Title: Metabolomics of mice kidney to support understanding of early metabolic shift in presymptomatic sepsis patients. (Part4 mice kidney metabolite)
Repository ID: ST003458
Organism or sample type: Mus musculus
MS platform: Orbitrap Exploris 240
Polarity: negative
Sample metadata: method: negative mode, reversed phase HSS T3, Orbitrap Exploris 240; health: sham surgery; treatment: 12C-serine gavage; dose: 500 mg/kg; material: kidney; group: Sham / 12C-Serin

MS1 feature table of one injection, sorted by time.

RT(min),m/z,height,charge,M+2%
5.46,167.928,1.2e5,-,-
5.46,172.830,7.9e4,-,-
5.47,279.099,1.9e5,-,-
5.47,257.914,7.8e4,-,-
5.47,207.919,4.7e4,-,-
5.48,221.947,3.2e5,-,-
5.48,336.859,2.5e5,-,-
5.48,219.845,2.5e5,-,-
5.48,229.874,2.4e5,-,-
5.48,136.910,2.3e5,-,-
5.48,211.918,2.2e5,-,-
5.48,172.868,1.5e5,-,-
5.48,182.897,8.9e4,-,-
5.48,193.877,8.6e4,-,-
5.48,338.859,8.0e4,-,-
5.48,258.916,7.4e4,-,-
5.48,201.889,6.8e4,-,-
5.48,265.851,6.0e4,-,-
5.48,243.890,4.8e4,-,-
5.49,170.833,1.4e5,-,-
5.49,148.879,9.3e4,-,-
5.50,385.032,1.4e5,-,-
5.50,431.037,8.3e4,-,-
5.50,416.129,5.6e4,-,-
5.50,499.705,5.5e4,-,-
5.51,307.016,3.4e5,-,-
5.51,363.050,1.9e5,-,-
5.51,296.987,1.6e5,-,-
5.51,286.177,1.3e5,-,-
5.51,457.146,1.1e5,-,-
5.51,298.984,1.1e5,-,-
5.51,309.013,1.1e5,-,-
5.51,360.177,9.2e4,-,-
5.51,548.133,8.8e4,-,-
5.51,386.118,8.1e4,-,-
5.51,302.136,8.0e4,-,-
5.51,275.125,7.6e4,-,-
5.52,352.101,3.6e5,-,-
5.52,685.285,3.2e5,-,-
5.52,442.173,3.1e5,1,-
5.52,513.163,2.7e5,-,-
5.52,154.089,2.2e5,-,-
5.52,188.941,2.2e5,1,-
5.52,603.107,2.2e5,-,-
5.52,512.156,2.2e5,-,-
5.52,232.931,2.1e5,1,-
5.52,326.060,1.9e5,1,-
5.52,447.177,1.9e5,-,-
5.52,161.046,1.8e5,-,-
5.52,488.177,1.8e5,-,-
5.52,436.135,1.8e5,-,-
5.52,255.044,1.7e5,-,-
5.52,263.026,1.6e5,-,-
5.52,279.057,1.4e5,-,-
5.52,394.162,1.3e5,-,-
5.52,229.937,1.3e5,-,-
5.52,390.149,1.3e5,-,-
5.52,240.109,1.2e5,-,-
5.52,480.145,1.2e5,-,-
5.52,305.989,1.2e5,-,-
5.52,185.947,1.0e5,-,-
5.52,143.952,1.0e5,-,-
5.52,157.931,9.7e4,-,-
5.52,591.107,9.0e4,-,-
5.52,175.942,8.6e4,-,-
5.52,302.080,8.4e4,-,-
5.52,458.153,8.3e4,-,-
5.52,309.984,8.1e4,-,-
5.52,288.157,7.8e4,-,-
5.52,429.977,7.2e4,-,-
5.52,316.057,6.9e4,-,-
5.52,766.039,6.2e4,-,-
5.52,141.936,6.2e4,-,-
5.52,361.071,5.6e4,-,-
5.52,213.124,5.3e4,-,-
5.52,306.028,5.3e4,-,-
5.52,473.988,5.2e4,-,-
5.52,186.934,5.2e4,-,-
5.52,508.009,4.8e4,-,-
5.54,297.122,3.6e5,-,-
5.54,489.167,3.3e5,-,-
5.54,287.089,3.0e5,-,-
5.54,261.146,2.9e5,-,-
5.54,375.138,2.9e5,-,-
5.54,357.226,2.2e5,-,-
5.54,171.116,1.8e5,-,-
5.54,321.001,1.4e5,-,-
5.54,376.011,1.4e5,-,-
5.54,386.039,1.4e5,-,-
5.54,463.982,1.2e5,-,-
5.54,288.091,1.2e5,-,-
5.54,316.038,1.1e5,-,-
5.54,331.030,9.9e4,-,-
5.54,315.049,9.3e4,-,-
5.54,316.188,9.1e4,-,-
5.54,262.018,9.0e4,-,-
5.54,513.130,8.1e4,-,-
5.54,335.043,7.9e4,-,-
5.54,304.079,7.7e4,-,-
5.54,325.014,7.4e4,-,-
5.54,274.141,6.4e4,-,-
5.54,301.988,5.8e4,-,-
5.54,322.998,5.5e4,-,-
5.54,295.999,4.7e4,-,-
5.55,388.173,8.6e4,-,-
5.56,426.089,2.3e5,-,-
5.56,320.173,2.1e5,-,-
5.56,550.111,2.1e5,1,-
5.56,324.132,1.9e5,-,-
5.56,392.128,1.8e5,-,-
5.56,427.096,1.5e5,-,-
5.56,435.112,1.5e5,-,-
5.56,504.105,1.2e5,-,-
5.56,434.122,1.1e5,-,-
5.56,402.149,8.9e4,-,-
5.56,505.113,7.6e4,-,-
5.56,326.130,6.2e4,-,-
5.57,351.005,2.9e5,-,-
5.57,555.191,2.6e5,-,-
5.57,453.169,1.6e5,-,-
5.57,118.993,1.4e5,-,-
5.57,669.185,9.2e4,-,-
5.57,294.030,8.8e4,-,-
5.57,371.266,8.2e4,-,-
5.57,488.200,6.4e4,-,-
5.57,191.020,5.4e4,-,-
5.57,117.056,5.3e4,-,-
5.57,403.220,5.0e4,-,-
5.58,381.155,3.6e5,-,-
5.58,467.933,3.5e5,1,-
5.58,147.045,3.0e5,-,-
5.58,713.223,2.8e5,-,-
5.58,661.134,2.7e5,1,-
5.58,426.072,2.7e5,-,-
5.58,497.062,2.6e5,1,-
5.58,583.118,2.5e5,1,-
5.58,459.171,2.2e5,-,-
5.58,318.010,1.9e5,-,-
5.58,421.043,1.8e5,-,-
5.58,312.951,1.8e5,-,-
5.58,431.076,1.6e5,-,-
5.58,345.178,1.6e5,-,-
5.58,254.976,1.6e5,-,-
5.58,377.989,1.4e5,-,-
5.58,408.174,1.4e5,-,-
5.58,472.077,1.3e5,-,-
5.58,420.035,1.3e5,-,-
5.58,322.980,1.2e5,-,-
5.58,232.059,1.2e5,-,-
5.58,253.968,1.1e5,-,-
5.58,374.049,1.1e5,-,-
5.58,383.151,9.7e4,-,-
5.58,441.045,9.4e4,-,-
5.58,302.172,9.1e4,-,-
5.58,442.052,8.8e4,-,-
5.58,316.963,8.0e4,-,-
5.58,297.939,8.0e4,-,-
5.58,280.041,7.8e4,-,-
5.58,326.992,7.7e4,-,-
5.58,575.006,7.7e4,-,-
5.58,297.978,7.2e4,-,-
5.58,301.933,7.0e4,-,-
5.58,308.007,6.8e4,-,-
5.58,421.927,6.7e4,-,-
5.58,293.938,5.5e4,-,-
5.58,382.062,5.3e4,-,-
5.58,282.007,5.2e4,-,-
5.59,542.061,3.9e5,1,-
5.59,511.108,3.8e5,-,-
5.59,496.055,2.5e5,-,-
5.59,367.960,1.6e5,-,-
5.59,244.130,1.4e5,-,-
5.59,354.999,1.3e5,-,-
5.59,455.932,9.3e4,-,-
5.59,532.032,7.6e4,-,-
5.59,306.999,7.5e4,-,-
5.59,314.948,6.6e4,-,-
5.59,464.044,6.0e4,-,-
5.59,369.957,5.9e4,-,-
5.59,749.940,4.9e4,-,-
5.59,256.973,4.9e4,-,-
5.60,392.034,3.0e5,-,-
5.60,298.965,2.2e5,-,-
5.60,382.006,2.1e5,1,32
5.60,288.937,1.3e5,-,-
5.60,376.981,1.2e5,-,-
5.60,371.977,9.4e4,-,-
5.60,377.060,9.0e4,-,-
5.60,143.935,8.6e4,-,-
5.60,300.962,8.3e4,-,-
5.60,290.934,6.8e4,-,-
5.60,422.987,6.4e4,-,-
5.60,373.974,6.4e4,-,-
5.60,359.230,6.4e4,-,-
5.60,321.972,6.2e4,-,-
5.60,366.952,5.2e4,-,-
5.60,232.976,5.0e4,-,-
5.60,426.930,4.9e4,-,-
5.61,641.376,1.1e5,2,-
5.61,286.177,8.7e4,-,-
